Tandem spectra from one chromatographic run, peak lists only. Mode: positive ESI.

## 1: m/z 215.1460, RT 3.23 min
95.086|0.08
109.104|0.09
213.129|0.15
215.146|1.00

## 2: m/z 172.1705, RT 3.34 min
116.107|0.11
117.110|0.01
130.159|0.10
131.162|0.01
172.171|1.00

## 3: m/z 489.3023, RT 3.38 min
105.068|0.03
135.080|0.04
151.111|0.04
321.239|0.11
322.243|0.03
339.253|0.04
429.276|0.05
451.196|0.03
487.231|0.03
487.290|0.06
489.303|1.00

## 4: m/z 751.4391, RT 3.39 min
387.215|0.98
388.219|0.21
389.231|1.00
390.234|0.16

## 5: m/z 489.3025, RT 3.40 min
125.091|0.07
132.089|0.04
135.081|0.06
147.080|0.05
151.109|0.05
321.243|0.17
347.220|0.05
429.285|0.08
487.285|0.16
489.303|1.00

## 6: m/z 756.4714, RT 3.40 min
387.215|0.13
388.218|0.06
389.231|1.00
390.234|0.25
391.236|0.04

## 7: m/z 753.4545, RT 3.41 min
387.215|0.54
388.218|0.14
389.231|1.00
390.233|0.20

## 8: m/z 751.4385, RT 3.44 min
387.215|1.00
388.217|0.22
389.230|0.41
390.234|0.07

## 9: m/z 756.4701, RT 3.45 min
387.214|0.62
388.215|0.53
389.229|1.00
390.230|0.28
391.237|0.05
409.165|0.06

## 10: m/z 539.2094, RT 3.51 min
169.048|0.05
173.084|0.04
209.105|0.07
321.167|0.16
322.165|0.07
341.119|0.12
367.135|0.06
395.171|0.07
505.307|0.05
506.305|0.07
539.208|1.00

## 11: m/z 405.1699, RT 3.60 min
121.065|0.34
133.066|0.07
147.045|0.07
149.059|1.00
150.064|0.07
152.070|0.05
157.124|0.08
163.038|0.06
213.126|0.06
223.147|0.05
241.122|0.11
257.117|0.89
258.118|0.13
269.117|0.35
270.118|0.12
403.158|0.05
403.210|0.06
405.172|0.39

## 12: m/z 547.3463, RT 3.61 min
119.089|0.04
143.117|0.05
209.127|0.05
331.184|0.23
333.208|0.11
545.328|0.13
547.342|1.00

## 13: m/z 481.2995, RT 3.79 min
135.080|0.04
157.123|0.14
211.145|0.06
215.162|0.09
267.167|0.85
268.169|0.15
269.172|0.06
347.224|0.16
349.250|0.05
407.263|0.11
465.335|0.04
481.300|1.00

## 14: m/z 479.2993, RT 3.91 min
119.085|0.05
145.103|0.06
147.117|0.14
148.119|0.05
157.122|0.07
161.134|0.06
169.086|0.05
175.133|0.05
209.120|0.05
215.166|0.08
233.113|0.05
297.186|0.05
315.195|0.21
316.200|0.05
347.222|1.00
348.223|0.20
349.227|0.06
465.341|0.06

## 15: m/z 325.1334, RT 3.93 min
180.087|0.05
222.092|0.54
223.096|0.09
224.099|0.06
232.080|0.05
233.081|0.04
234.088|0.06
285.282|0.04
291.200|0.04
297.136|0.05
325.132|1.00

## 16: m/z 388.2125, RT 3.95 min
131.084|0.09
135.080|0.10
147.083|0.05
149.020|0.05
149.057|0.08
167.031|0.11
173.078|0.41
174.084|0.06
199.092|0.12
210.119|0.05
216.140|0.06
386.218|0.10
388.212|1.00

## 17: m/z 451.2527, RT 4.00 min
135.079|0.09
136.084|0.07
209.118|0.08
237.121|1.00
238.124|0.19
239.126|0.03
265.175|0.03
449.249|0.14
451.251|0.24

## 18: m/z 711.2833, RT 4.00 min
199.095|0.07
341.122|0.08
357.201|0.04
367.132|0.06
373.192|0.04
380.200|0.04
513.192|0.06
539.215|0.05
540.218|0.03
565.218|0.05
711.281|1.00

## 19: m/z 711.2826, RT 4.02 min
168.039|0.04
367.139|0.07
513.202|0.08
514.192|0.05
565.206|0.06
711.283|1.00

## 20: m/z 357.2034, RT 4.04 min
103.073|0.05
357.202|1.00

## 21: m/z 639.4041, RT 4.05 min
185.123|0.06
211.142|0.12
212.141|0.04
237.120|0.20
303.061|0.06
353.258|0.07
357.204|0.09
375.172|0.04
379.232|0.13
380.234|0.04
407.264|0.06
425.273|1.00
425.336|0.06
426.274|0.28
427.283|0.04
639.402|0.75

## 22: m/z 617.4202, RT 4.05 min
143.117|0.48
189.160|0.23
215.134|0.05
311.206|0.17
312.213|0.07
357.248|0.15
358.251|0.06
403.292|1.00
404.295|0.31
405.300|0.16
539.988|0.05

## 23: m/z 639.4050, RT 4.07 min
211.141|0.14
237.122|0.18
353.249|0.07
379.232|0.10
425.273|1.00
426.276|0.21
427.282|0.04
639.405|0.92

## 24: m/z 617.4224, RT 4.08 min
126.088|0.06
143.117|0.47
144.120|0.07
169.097|0.07
189.158|0.54
190.162|0.07
215.139|0.10
311.207|0.30
312.209|0.05
357.249|0.35
358.249|0.07
393.978|0.11
403.291|1.00
404.296|0.11
477.988|0.06
615.390|0.06
617.423|0.12

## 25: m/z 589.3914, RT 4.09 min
357.194|0.03
547.337|0.07
586.431|0.02
587.350|0.03
589.391|1.00

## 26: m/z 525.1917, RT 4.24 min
96.081|0.04
139.136|0.31
140.142|0.14
172.115|0.05
274.091|1.00
275.093|0.12
276.087|0.08

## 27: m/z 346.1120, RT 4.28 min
105.069|0.22
130.158|0.11
135.082|0.11
137.058|0.37
147.117|0.11
173.996|0.37
219.173|0.32
260.078|0.17
277.179|0.16
278.184|0.17
344.262|0.18
346.111|1.00

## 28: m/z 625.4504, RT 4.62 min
143.110|0.10
157.120|0.19
186.962|0.06
201.150|0.08
203.163|0.07
259.183|0.07
331.950|0.08
361.131|0.05
393.975|0.05
456.987|0.05
477.991|0.05
540.005|0.09
541.011|0.09
622.029|1.00
622.115|0.06
623.028|0.28

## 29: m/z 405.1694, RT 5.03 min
105.072|0.10
121.065|0.14
133.066|0.15
147.044|0.11
149.060|1.00
150.063|0.06
165.054|0.08
180.092|0.05
213.126|0.12
223.111|0.06
241.124|0.12
257.117|0.14
269.117|0.79
270.121|0.10
343.169|0.06
387.156|0.06
403.246|0.07
405.170|0.18

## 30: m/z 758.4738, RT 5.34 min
193.105|0.09
481.254|0.25
482.263|0.11
754.521|0.11
756.397|0.14
758.475|1.00

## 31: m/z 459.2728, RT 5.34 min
134.070|0.04
135.080|0.27
145.063|0.04
145.099|0.03
173.096|0.22
174.099|0.05
191.107|1.00
192.110|0.24
193.111|0.06
253.141|0.03
309.212|0.06
310.203|0.06
323.165|0.07

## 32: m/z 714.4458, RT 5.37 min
397.234|0.05
481.257|0.18
714.449|1.00

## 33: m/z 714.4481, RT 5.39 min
441.166|0.19
442.161|0.13
481.257|0.19
714.447|1.00

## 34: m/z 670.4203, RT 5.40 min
254.099|0.09
293.212|0.05
667.469|0.04
670.422|1.00

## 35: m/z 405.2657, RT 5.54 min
127.037|0.02
142.060|0.01
155.067|0.02
171.062|0.02
293.136|0.06
294.139|0.01
333.167|0.01
405.264|1.00

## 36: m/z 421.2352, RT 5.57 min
163.036|0.07
233.138|0.03
299.155|0.05
361.230|0.04
421.235|1.00

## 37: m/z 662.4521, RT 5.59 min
121.070|0.03
209.112|0.03
254.093|0.03
361.230|0.06
407.162|0.03
619.395|0.03
620.397|0.03
659.505|0.03
662.452|1.00

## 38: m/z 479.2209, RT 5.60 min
121.065|0.05
135.081|0.06
208.089|0.05
211.113|0.08
221.094|0.09
222.104|0.05
227.109|0.07
237.084|0.05
238.097|0.12
239.103|0.16
241.121|0.13
242.127|0.05
249.088|0.07
253.123|0.06
254.125|0.06
327.127|0.05
353.146|0.06
479.223|1.00

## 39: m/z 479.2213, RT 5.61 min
121.062|0.19
135.081|0.08
211.113|0.06
223.108|0.07
224.082|0.09
227.108|0.06
238.102|0.13
239.106|0.05
240.110|0.05
241.124|0.26
242.122|0.08
249.091|0.05
265.190|0.04
328.143|0.07
329.146|0.06
343.170|0.06
371.171|0.05
479.220|1.00

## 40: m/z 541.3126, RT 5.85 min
135.079|0.07
210.125|0.05
227.081|0.06
269.120|0.07
281.149|0.24
281.186|0.06
282.153|0.08
390.175|0.08
481.240|0.06
538.268|0.09
541.312|1.00

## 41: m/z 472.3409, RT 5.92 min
105.070|0.32
135.078|0.09
191.107|0.07
230.154|1.00
231.157|0.18
235.108|0.08
265.180|0.06
277.217|0.10
472.345|0.23

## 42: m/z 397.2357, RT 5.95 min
107.085|0.05
121.064|0.13
165.092|0.09
183.102|0.10
209.116|0.11
227.101|0.06
233.192|0.06
271.154|1.00
277.213|0.13
296.294|0.23
317.211|0.11
383.281|0.28
395.266|0.06

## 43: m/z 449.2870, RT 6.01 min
75.927|0.07
135.079|0.05
199.090|0.05
209.118|0.05
221.113|0.04
227.084|0.12
449.287|1.00

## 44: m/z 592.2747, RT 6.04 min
135.081|0.11
335.116|0.07
361.232|0.06
573.304|0.06
589.312|0.05
590.312|0.10
592.271|1.00

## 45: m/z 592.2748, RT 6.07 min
98.982|0.12
135.079|0.11
279.156|0.11
280.157|0.09
335.125|0.40
592.273|1.00

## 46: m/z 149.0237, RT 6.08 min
121.028|0.24
149.023|1.00

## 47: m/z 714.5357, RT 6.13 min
99.081|0.06
117.096|0.06
157.122|0.30
215.162|0.24
216.164|0.11
233.174|0.08
273.206|0.12
331.245|0.11
343.153|0.07
399.197|0.09
465.340|0.07
697.510|0.18
698.508|0.19
711.419|0.06
712.394|0.06
714.535|1.00

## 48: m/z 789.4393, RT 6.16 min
220.102|0.06
288.156|0.09
319.164|0.05
430.194|0.07
676.357|0.35
677.356|0.22
678.361|0.10
789.441|1.00

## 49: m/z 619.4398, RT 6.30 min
147.045|0.38
241.121|0.50
267.940|0.37
269.122|0.42
287.943|0.34
289.944|0.35
331.958|0.36
351.958|0.45
393.965|0.55
413.973|0.52
415.973|0.37
435.979|0.32
455.990|0.66
475.996|0.47
477.990|0.63
540.005|0.91
558.012|0.63
619.434|1.00

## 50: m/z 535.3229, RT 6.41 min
161.096|0.04
175.133|0.08
209.115|0.05
265.177|0.11
491.155|0.07
532.382|0.05
533.394|0.06
535.320|1.00

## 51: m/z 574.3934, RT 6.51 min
107.048|0.06
135.081|0.41
136.084|0.03
173.095|0.22
191.107|0.08
235.132|0.05
253.143|0.14
309.207|1.00
310.210|0.11
574.396|0.05

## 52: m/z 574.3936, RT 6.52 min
107.047|0.04
135.080|0.41
136.084|0.04
173.096|0.23
174.103|0.03
175.111|0.05
191.106|0.10
209.116|0.03
235.130|0.06
253.142|0.13
309.206|1.00
310.209|0.14
571.328|0.08
572.325|0.05
574.393|0.08

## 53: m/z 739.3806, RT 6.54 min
135.080|0.07
209.116|0.04
210.122|0.02
347.222|0.03
365.238|0.02
378.174|0.02
493.253|0.07
494.258|0.03
495.271|0.02
736.442|0.02
736.863|0.03
737.439|0.04
739.379|1.00

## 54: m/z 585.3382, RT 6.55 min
135.079|0.08
136.082|0.05
227.077|0.07
325.182|0.04
569.285|0.14
583.300|0.06
585.340|1.00

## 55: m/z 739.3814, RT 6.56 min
135.078|0.05
174.094|0.02
209.119|0.03
210.117|0.03
347.217|0.03
493.260|0.02
494.259|0.06
599.356|0.02
737.444|0.03
739.381|1.00

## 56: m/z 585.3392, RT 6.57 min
117.071|0.07
135.081|0.16
186.113|0.05
265.185|0.08
335.120|0.06
337.096|0.05
569.292|0.07
570.296|0.06
571.290|0.06
585.340|1.00

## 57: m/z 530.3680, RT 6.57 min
121.065|0.13
122.070|0.03
123.078|0.05
133.084|0.10
135.115|0.03
165.089|0.06
209.118|0.03
233.192|0.06
234.193|0.06
277.214|0.03
315.180|0.24
316.179|0.08
322.243|0.05
427.305|0.21
428.306|0.11
491.169|0.11
509.182|0.04
530.370|1.00

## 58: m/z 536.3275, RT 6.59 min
107.049|0.06
125.022|0.05
135.081|0.23
136.084|0.07
184.076|0.06
191.106|0.08
197.076|0.07
221.116|0.05
253.144|0.08
265.179|0.24
266.184|0.11
274.107|0.06
423.209|0.08
449.289|0.09
450.289|0.05
463.225|0.06
533.187|0.05
536.326|1.00

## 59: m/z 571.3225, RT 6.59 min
107.049|0.10
133.066|0.08
133.085|0.07
135.080|0.36
136.087|0.06
161.096|0.05
285.150|0.08
315.186|0.04
338.132|0.04
420.224|0.04
553.430|0.09
569.288|0.26
569.353|0.07
571.322|1.00

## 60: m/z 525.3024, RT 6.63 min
111.044|0.05
121.064|0.06
135.082|0.03
149.060|0.05
227.090|0.08
227.137|0.04
245.139|0.06
265.173|0.04
267.117|0.05
299.214|0.05
315.284|0.06
509.403|0.06
525.302|1.00

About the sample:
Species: Cyanobacteria
Instrument: maXis
Project: Cyanobacteria Plate 32 33 34
Accession: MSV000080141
